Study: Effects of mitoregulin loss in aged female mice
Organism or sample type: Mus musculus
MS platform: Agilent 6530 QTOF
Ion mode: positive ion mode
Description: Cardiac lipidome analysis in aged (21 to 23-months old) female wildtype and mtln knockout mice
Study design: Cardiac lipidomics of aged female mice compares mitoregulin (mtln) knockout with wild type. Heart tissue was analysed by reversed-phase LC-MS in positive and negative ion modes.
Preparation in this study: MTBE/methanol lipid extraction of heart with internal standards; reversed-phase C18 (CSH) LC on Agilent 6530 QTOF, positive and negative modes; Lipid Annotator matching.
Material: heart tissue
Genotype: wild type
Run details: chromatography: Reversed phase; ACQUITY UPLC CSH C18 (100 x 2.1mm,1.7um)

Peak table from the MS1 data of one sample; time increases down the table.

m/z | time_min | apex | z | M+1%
294.207 | 1.71 | 1.1e4 | 1 | 23
538.494 | 1.71 | 1.0e4 | 1 | 36
455.787 | 1.71 | 9.2e3 | - | -
399.252 | 1.71 | 3.6e3 | - | -
364.283 | 1.71 | 3.0e3 | - | -
295.209 | 1.71 | 2.9e3 | - | -
320.701 | 1.71 | 2.6e3 | - | -
443.379 | 1.71 | 2.6e3 | - | -
788.029 | 1.71 | 1.9e3 | - | -
350.305 | 1.71 | 1.8e3 | - | -
482.427 | 1.71 | 1.7e3 | - | -
452.321 | 1.72 | 2.2e4 | 1 | 27
460.351 | 1.72 | 1.3e4 | - | -
524.479 | 1.72 | 1.2e4 | 1 | 35
682.451 | 1.72 | 6.0e3 | - | -
536.329 | 1.72 | 5.2e3 | - | -
457.274 | 1.72 | 4.3e3 | - | -
449.260 | 1.72 | 3.3e3 | - | -
470.043 | 1.72 | 2.9e3 | - | -
881.563 | 1.72 | 2.6e3 | 2 | 96
573.704 | 1.72 | 2.2e3 | - | -
413.314 | 1.72 | 1.7e3 | - | -
320.952 | 1.72 | 1.6e3 | - | -
864.409 | 1.72 | 1.6e3 | - | -
200.200 | 1.73 | 8.5e3 | - | -
412.321 | 1.73 | 6.0e3 | - | -
455.303 | 1.73 | 5.4e3 | 3 | 47
368.313 | 1.73 | 1.8e3 | - | -
520.284 | 1.74 | 1.4e4 | 1 | 32
534.297 | 1.74 | 5.4e3 | 1 | 39
478.236 | 1.74 | 4.8e3 | 1 | 35
470.300 | 1.74 | 3.1e3 | - | -
591.851 | 1.74 | 2.8e3 | 2 | 73
682.952 | 1.75 | 3.1e3 | - | -
796.989 | 1.76 | 1.4e4 | 2 | 90
525.690 | 1.76 | 5.8e3 | 3 | 56
422.327 | 1.76 | 4.2e3 | - | -
506.276 | 1.76 | 2.1e3 | - | -
305.168 | 1.78 | 1.5e4 | 1 | 19
531.662 | 1.78 | 1.2e4 | 3 | 87
394.520 | 1.78 | 2.6e3 | - | -
472.786 | 1.78 | 2.1e3 | - | -
454.970 | 1.80 | 5.9e3 | - | -
748.539 | 1.80 | 2.5e3 | 1 | 41
526.359 | 1.81 | 1.2e4 | - | -
681.950 | 1.81 | 7.2e3 | - | -
525.355 | 1.81 | 6.6e3 | - | -
660.487 | 1.81 | 5.1e3 | 1 | 36
704.509 | 1.81 | 4.0e3 | 1 | 36
620.379 | 1.81 | 2.9e3 | - | -
444.782 | 1.81 | 1.7e3 | - | -
572.436 | 1.82 | 8.2e3 | - | -
405.527 | 1.82 | 7.8e3 | - | -
616.463 | 1.82 | 6.5e3 | - | -
416.331 | 1.82 | 3.7e3 | - | -
761.401 | 1.82 | 3.5e3 | 1 | 46
528.410 | 1.84 | 9.9e3 | 1 | 32
573.431 | 1.84 | 2.9e3 | - | -
484.381 | 1.85 | 1.2e4 | - | -
291.194 | 1.85 | 2.8e3 | - | -
470.037 | 1.85 | 2.5e3 | - | -
542.342 | 1.85 | 2.1e3 | - | -
396.330 | 1.86 | 1.3e4 | 1 | 28
440.358 | 1.86 | 1.3e4 | 1 | 27
405.275 | 1.86 | 7.7e3 | 2 | 55
809.541 | 1.86 | 7.0e3 | 2 | 104
626.056 | 1.86 | 6.8e3 | 3 | 113
581.379 | 1.86 | 6.7e3 | - | -
541.033 | 1.86 | 4.4e3 | - | -
308.280 | 1.86 | 3.3e3 | - | -
352.306 | 1.87 | 8.6e3 | 1 | 25
466.778 | 1.87 | 4.0e3 | - | -
384.345 | 1.87 | 3.4e3 | - | -
296.257 | 1.87 | 3.2e3 | - | -
291.251 | 1.87 | 3.1e3 | - | -
938.579 | 1.87 | 2.6e3 | 1 | 62
465.778 | 1.88 | 7.3e3 | 2 | 62
345.240 | 1.88 | 6.0e3 | 3 | 59
335.278 | 1.88 | 4.5e3 | - | -
930.544 | 1.88 | 4.4e3 | 1 | 62
313.143 | 1.88 | 2.6e3 | - | -
309.183 | 1.90 | 1.7e4 | 2 | 33
517.859 | 1.90 | 6.7e3 | 1 | 18
357.233 | 1.91 | 1.6e4 | 3 | 60
1069.681 | 1.91 | 1.5e4 | 1 | 58
540.699 | 1.91 | 1.0e4 | - | -
310.182 | 1.91 | 6.5e3 | 2 | 30
513.829 | 1.91 | 5.0e3 | 1 | 41
626.725 | 1.91 | 4.2e3 | - | -
495.342 | 1.91 | 2.9e3 | - | -
469.794 | 1.91 | 2.8e3 | - | -
627.059 | 1.91 | 2.1e3 | - | -
513.337 | 1.92 | 8.2e3 | - | -
597.878 | 1.92 | 4.8e3 | - | -
516.648 | 1.92 | 4.1e3 | - | -
810.544 | 1.92 | 3.8e3 | - | -
775.472 | 1.92 | 2.8e3 | - | -
398.586 | 1.92 | 1.9e3 | - | -
548.308 | 1.93 | 8.2e3 | 2 | 67
774.468 | 1.93 | 4.3e3 | 2 | 98
